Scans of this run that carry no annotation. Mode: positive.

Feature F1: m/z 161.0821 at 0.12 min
161.0822:100 134.0713:21 121.0639:28 120.0558:84 119.0604:15 111.0557:9 96.0446:23 95.0608:19 93.0451:64 92.0498:11 79.0297:14 68.0501:37 67.0295:8 54.0345:14

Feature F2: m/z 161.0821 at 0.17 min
161.0821:100 134.0716:13 121.0638:23 120.0557:67 119.0607:19 111.0554:7 107.0607:4 96.0448:18 95.0606:19 93.0451:61 92.0497:9 79.0295:13 68.0501:33 54.0345:11

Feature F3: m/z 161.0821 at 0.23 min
161.0821:100 136.0506:9 134.0712:21 121.0639:31 120.0558:79 119.0605:19 96.0446:20 95.0608:22 93.0452:65 92.0498:13 79.0296:15 68.0501:28 67.0297:11 54.0345:12

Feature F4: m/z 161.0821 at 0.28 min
161.0822:100 134.0711:17 121.0641:20 120.0558:74 119.0606:20 96.0446:18 95.0608:19 93.0451:62 92.0498:5 79.0294:10 69.0452:5 68.0501:32 67.0298:9 54.0345:15

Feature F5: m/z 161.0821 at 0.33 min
161.0821:100 134.0710:26 121.0640:28 120.0558:87 119.0603:28 111.0558:13 108.0557:7 96.0447:27 95.0607:21 93.0451:72 79.0295:14 68.0500:37 67.0297:7 54.0345:14

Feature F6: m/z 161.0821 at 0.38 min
161.0820:100 134.0713:20 121.0640:23 120.0557:76 119.0606:20 111.0555:5 108.0559:8 96.0449:18 95.0608:16 93.0451:57 79.0294:12 69.0453:9 68.0501:37 54.0345:10

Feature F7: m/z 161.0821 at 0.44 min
161.0822:100 134.0712:21 121.0637:26 120.0557:82 119.0605:16 96.0448:26 95.0609:18 93.0451:68 92.0499:13 79.0295:11 69.0452:10 68.0501:32 67.0297:6 54.0345:13

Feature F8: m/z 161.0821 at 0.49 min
161.0822:100 134.0713:19 121.0638:25 120.0558:84 119.0605:16 111.0554:10 96.0448:26 95.0607:20 93.0451:64 92.0500:10 79.0295:11 69.0453:8 68.0501:34 54.0346:13

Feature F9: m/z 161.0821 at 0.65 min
161.0820:100 134.0711:20 121.0637:24 120.0557:81 119.0606:18 111.0552:10 96.0446:22 95.0607:22 93.0451:64 92.0498:11 79.0295:15 69.0451:8 68.0501:33 54.0345:15

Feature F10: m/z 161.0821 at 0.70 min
161.0820:100 134.0712:20 121.0638:27 120.0558:77 119.0606:18 111.0553:5 96.0448:27 95.0607:17 93.0451:59 92.0497:9 79.0295:13 69.0453:9 68.0501:34 54.0345:14

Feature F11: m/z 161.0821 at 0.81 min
161.0822:100 134.0713:17 121.0638:35 120.0558:82 119.0857:12 119.0605:14 108.0559:7 105.0701:15 96.0448:19 95.0607:17 93.0451:55 79.0296:20 68.0501:31 54.0345:9

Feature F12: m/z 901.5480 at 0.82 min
605.2393:14 574.2158:6 573.2130:28 555.2036:7 546.2216:21 545.2183:100 535.2372:5 529.2235:25 527.2086:5 518.2271:5 517.2233:22 500.2219:5 499.2125:25 473.1915:5

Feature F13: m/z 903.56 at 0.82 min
606.2423:12 574.2162:28 573.2133:14 559.2347:12 547.2243:31 546.2217:100 545.2183:56 531.2374:27 530.2270:23 529.2223:15 518.2264:23 517.2228:14 500.2172:25 499.2121:17

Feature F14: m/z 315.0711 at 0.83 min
249.0394:50 233.0444:42 231.0287:27 219.0287:72 207.0287:56 205.0494:39 195.0286:51 191.0337:59 183.0288:27 181.0130:45 179.0338:24 177.0182:56 167.0338:100 85.0288:24

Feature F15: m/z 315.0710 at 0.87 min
249.0390:47 233.0441:38 219.0286:69 207.0286:58 205.0493:42 195.0285:51 191.0336:60 183.0288:28 181.0129:45 179.0338:29 177.0180:59 168.0372:21 167.0336:100 85.0288:26

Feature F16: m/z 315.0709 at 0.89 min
249.0390:47 233.0438:39 219.0290:63 215.0334:23 207.0287:51 205.0491:42 195.0288:51 191.0335:55 183.0289:26 181.0127:51 179.0334:25 177.0180:56 167.0337:100 85.0289:23

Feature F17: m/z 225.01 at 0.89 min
183.0171:10 166.0081:8 165.0066:82 155.0220:9 146.9958:11 137.0117:21 118.9251:9 90.9481:12 72.9376:8 71.9299:16 64.0149:8 62.0191:100 61.0113:24 55.9351:10

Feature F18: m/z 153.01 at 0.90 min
148.9770:12 141.0159:18 137.9283:11 130.9663:9 123.0083:100 122.9417:15 118.0162:14 109.0110:58 101.0136:38 79.0217:52 72.9376:10 71.9298:10 63.0071:15 61.0113:20

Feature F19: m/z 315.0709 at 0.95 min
249.0393:38 233.0440:38 231.0294:23 219.0288:69 215.0337:22 207.0286:41 205.0497:40 195.0289:43 191.0338:51 181.0126:34 179.0341:22 177.0179:48 167.0339:100 85.0290:23

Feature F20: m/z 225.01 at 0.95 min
183.0171:13 166.0076:9 165.0065:94 155.0222:11 146.9956:13 137.0117:27 118.9250:8 90.9481:11 72.9377:8 71.9298:17 64.0149:8 62.0191:100 61.0113:20 55.9351:12

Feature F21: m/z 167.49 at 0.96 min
157.0109:46 152.9303:29 150.9509:15 134.9559:12 134.9197:100 116.9094:19 90.9480:17 89.9402:7 79.0217:52 78.0139:29 72.9376:9 71.9299:10 62.9905:14 61.0113:25

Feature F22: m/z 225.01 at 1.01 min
183.0169:12 166.0076:9 165.0065:100 155.0222:13 146.9959:12 137.0116:26 134.9562:7 118.9250:10 90.9481:13 71.9298:14 64.0148:8 62.0191:95 61.0112:17 55.9351:9

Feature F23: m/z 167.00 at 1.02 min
157.0108:73 152.9302:34 150.9509:15 143.9667:12 142.9669:37 141.0161:11 139.0000:11 134.9197:100 116.9094:18 90.9480:13 79.0217:59 78.0139:29 62.9905:16 61.0113:31

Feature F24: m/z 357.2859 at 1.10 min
357.2859:48 340.2585:32 339.2749:13 322.2487:10 245.2051:4 244.2017:55 228.1788:7 227.1752:100 226.1911:10 209.1647:20 131.1179:31 114.0915:94 113.1074:4 96.0811:15

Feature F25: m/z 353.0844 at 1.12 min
214.0651:7 191.0314:13 185.0419:100 168.0481:6 140.9284:6 79.0213:10 68.0649:6

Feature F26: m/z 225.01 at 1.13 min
183.0172:13 166.0075:13 165.0066:100 155.0221:14 146.9958:16 137.0117:27 118.9248:10 90.9481:14 81.0704:16 72.9376:8 71.9299:18 62.0191:94 61.0114:14 55.9351:11

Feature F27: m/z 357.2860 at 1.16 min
357.2860:52 340.2588:31 339.2756:14 322.2491:10 244.2020:55 228.1789:6 227.1753:100 226.1914:7 209.1649:24 131.1179:33 114.0916:91 113.1075:5 96.0811:13

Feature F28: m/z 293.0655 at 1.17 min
293.0654:33 275.0548:47 263.0550:50 247.0601:93 233.0443:33 221.0444:88 219.0650:100 215.0339:73 205.0496:35 195.0288:37 193.0497:51 187.0388:79 159.0440:86 85.0289:47

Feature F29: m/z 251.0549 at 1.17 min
234.0477:5 233.0444:69 219.0288:36 206.0532:9 205.0495:100 191.0338:25 190.0260:7 177.0546:34 175.0390:20 173.0234:8 149.0598:5 147.0440:13 145.0285:5 119.0493:6

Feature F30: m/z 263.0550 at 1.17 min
263.0549:10 245.0444:42 235.0601:17 230.0209:20 227.0337:13 220.0365:12 217.0496:27 207.0652:16 202.0259:12 195.0288:100 193.0496:11 189.0545:15 175.0389:34 147.0440:22

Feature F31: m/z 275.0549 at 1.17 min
275.0549:45 257.0444:21 247.0600:49 233.0443:54 232.0367:28 229.0496:23 219.0651:89 216.0413:25 215.0338:46 205.0495:46 204.0418:32 191.0703:27 187.0390:90 159.0441:100

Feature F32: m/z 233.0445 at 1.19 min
233.0444:54 218.0210:11 206.0529:8 205.0496:100 190.0261:23 177.0546:27 173.0233:8 162.0311:14 145.0285:5

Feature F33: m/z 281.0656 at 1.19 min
263.0549:35 245.0443:38 235.0600:49 221.0444:13 217.0493:14 207.0651:46 197.0445:100 195.0288:13 193.0495:30 179.0701:15 179.0340:26 175.0390:60 153.0546:15 147.0440:18

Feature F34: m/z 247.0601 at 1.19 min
247.0600:68 232.0366:35 229.0492:12 220.0685:9 219.0652:98 215.0339:68 205.0491:21 204.0417:43 191.0702:25 187.0390:100 177.0546:9 176.0468:19 159.0441:96 131.0492:23

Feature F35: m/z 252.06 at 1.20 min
234.0478:21 233.0444:66 220.0322:10 219.0288:35 206.0530:30 205.0495:100 191.0337:26 190.0260:8 178.0580:9 177.0546:38 175.0390:20 173.0233:9 147.0441:14 119.0493:8

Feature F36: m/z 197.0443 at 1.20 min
197.0446:79 182.0211:11 180.0372:6 179.0339:100 151.0390:47

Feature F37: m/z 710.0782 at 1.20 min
418.0194:52 401.0162:9 400.0088:14 339.9876:10 334.9844:51 333.9767:37 322.9846:100 321.9769:92 315.9656:14 307.9616:12 287.9717:10 281.9819:17 266.9589:11 221.0443:15

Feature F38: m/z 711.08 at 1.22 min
419.0225:7 418.0199:25 400.0090:8 334.9847:49 333.9772:19 323.9878:11 322.9847:100 321.9771:44 307.9611:10 282.9893:7 281.9819:9 280.9735:7 266.9581:7 221.0446:12

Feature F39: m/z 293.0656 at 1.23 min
293.0659:31 275.0549:46 263.0548:49 247.0600:98 221.0444:100 219.0651:98 215.0340:72 205.0495:36 195.0290:31 193.0495:51 191.0338:32 187.0390:82 159.0441:84 85.0288:45

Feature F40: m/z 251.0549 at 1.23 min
234.0475:7 233.0443:70 219.0287:35 206.0529:9 205.0494:100 192.0400:4 191.0338:24 190.0255:7 177.0545:34 175.0388:19 173.0234:8 149.0596:5 147.0440:15 119.0492:6

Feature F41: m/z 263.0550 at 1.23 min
263.0551:11 245.0443:42 235.0600:18 230.0209:18 227.0340:13 220.0365:10 217.0495:28 207.0652:15 202.0258:12 195.0288:100 193.0495:11 189.0546:14 175.0389:33 147.0440:18

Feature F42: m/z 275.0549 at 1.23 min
275.0552:50 260.0319:29 257.0447:23 247.0604:46 233.0446:57 232.0368:28 229.0496:24 219.0655:89 215.0342:48 205.0497:53 204.0420:32 191.0707:25 187.0392:93 159.0442:100

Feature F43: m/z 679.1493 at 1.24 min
460.8551:4 435.3266:6 355.7890:5 351.0689:100 309.0457:19 104.0244:4

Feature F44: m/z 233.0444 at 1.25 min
233.0443:60 218.0208:12 206.0529:9 205.0494:100 190.0259:25 177.0545:27 173.0233:9 162.0310:12 145.0282:4

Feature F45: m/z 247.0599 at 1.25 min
247.0599:59 232.0365:32 229.0494:12 219.0651:92 216.0381:9 215.0338:67 205.0491:20 204.0416:42 191.0701:26 187.0388:97 177.0544:10 176.0468:18 159.0440:100 131.0491:22

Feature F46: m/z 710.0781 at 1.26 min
418.0191:56 400.0091:13 339.9877:9 334.9844:47 333.9766:37 322.9844:100 321.9769:85 307.9612:13 287.9704:9 281.9817:17 280.9731:9 279.9663:9 266.9574:10 221.0447:17

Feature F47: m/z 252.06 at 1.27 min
234.0477:20 233.0443:63 220.0321:9 219.0287:34 206.0529:29 205.0495:100 192.0381:8 191.0337:26 178.0579:9 177.0546:36 175.0390:20 173.0232:8 147.0440:14 119.0493:7

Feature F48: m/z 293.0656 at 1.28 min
275.0550:42 263.0548:47 247.0600:90 233.0442:29 221.0445:96 219.0652:100 215.0338:85 205.0496:37 195.0287:33 193.0496:53 191.0339:29 187.0390:87 159.0441:94 85.0289:47

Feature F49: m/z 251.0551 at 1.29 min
234.0482:6 233.0444:67 219.0288:35 206.0533:9 205.0495:100 191.0338:25 190.0262:7 177.0546:37 175.0390:19 173.0233:8 149.0597:4 147.0440:13 145.0284:4 119.0494:7

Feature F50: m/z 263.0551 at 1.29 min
263.0547:11 245.0444:41 235.0602:16 230.0207:17 227.0339:14 220.0364:10 217.0496:26 207.0652:15 202.0260:11 195.0288:100 193.0496:10 189.0547:14 175.0390:36 147.0441:20

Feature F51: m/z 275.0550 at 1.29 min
275.0550:66 260.0316:57 247.0599:53 233.0443:51 232.0367:30 229.0498:21 219.0651:85 216.0413:22 215.0339:45 205.0495:53 204.0417:35 191.0702:21 187.0390:90 159.0441:100

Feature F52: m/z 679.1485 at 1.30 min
351.0689:100 309.0453:29 305.8380:4 253.2865:5

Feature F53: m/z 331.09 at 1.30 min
264.0582:59 248.0635:62 234.0477:80 222.0479:62 220.0685:60 210.0480:49 206.0528:63 198.0478:37 196.0321:38 192.0371:56 191.0338:38 182.0531:100 181.0497:69 178.0215:40

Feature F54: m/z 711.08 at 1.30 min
418.0196:24 401.0152:7 364.9936:8 334.9846:47 333.9770:18 323.9884:11 322.9845:100 321.9768:42 319.9596:7 307.9615:12 282.9887:9 281.9820:9 221.0447:9 209.0446:7

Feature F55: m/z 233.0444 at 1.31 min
233.0443:61 218.0211:10 206.0530:9 205.0495:100 190.0259:25 177.0546:26 173.0234:9 162.0309:11 145.0281:4

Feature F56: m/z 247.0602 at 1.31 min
247.0601:66 232.0367:33 229.0492:15 219.0652:98 215.0339:67 205.0494:19 204.0417:44 191.0703:26 187.0390:91 186.9279:18 177.0550:10 176.0470:18 159.0440:100 131.0493:23

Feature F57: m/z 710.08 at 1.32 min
418.0193:53 401.0156:8 400.0093:11 339.9857:11 334.9844:45 333.9769:36 322.9846:100 321.9771:92 307.9604:12 303.9661:10 281.9813:14 279.9659:10 221.0442:17 209.0444:8

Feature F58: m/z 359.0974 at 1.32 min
263.0550:26 251.0546:19 247.0600:28 233.0446:37 221.0442:37 219.0647:28 209.0445:100 205.0494:29 197.0445:26 195.0287:29 193.0495:21 191.0337:35 181.0495:60 177.0179:30

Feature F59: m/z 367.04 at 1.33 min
338.9192:5 323.2998:5 272.8875:5 267.1874:11 266.1832:100

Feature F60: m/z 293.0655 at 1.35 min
293.0653:32 275.0544:45 263.0544:50 247.0600:95 233.0441:29 221.0443:93 219.0650:100 215.0338:74 205.0493:35 195.0285:36 193.0494:50 187.0389:74 159.0439:77 85.0288:46

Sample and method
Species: Euphorbiaceae
MS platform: Q-Exactive Plus
Preparation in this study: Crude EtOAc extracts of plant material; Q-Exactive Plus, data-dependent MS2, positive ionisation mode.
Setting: New Caledonia
Material: plant crude extract
Method: Q-Exactive Plus, ddMS2, positive mode
Extract: ethyl acetate
Data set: New Caledonian Euphorbiaceae part1
Accession: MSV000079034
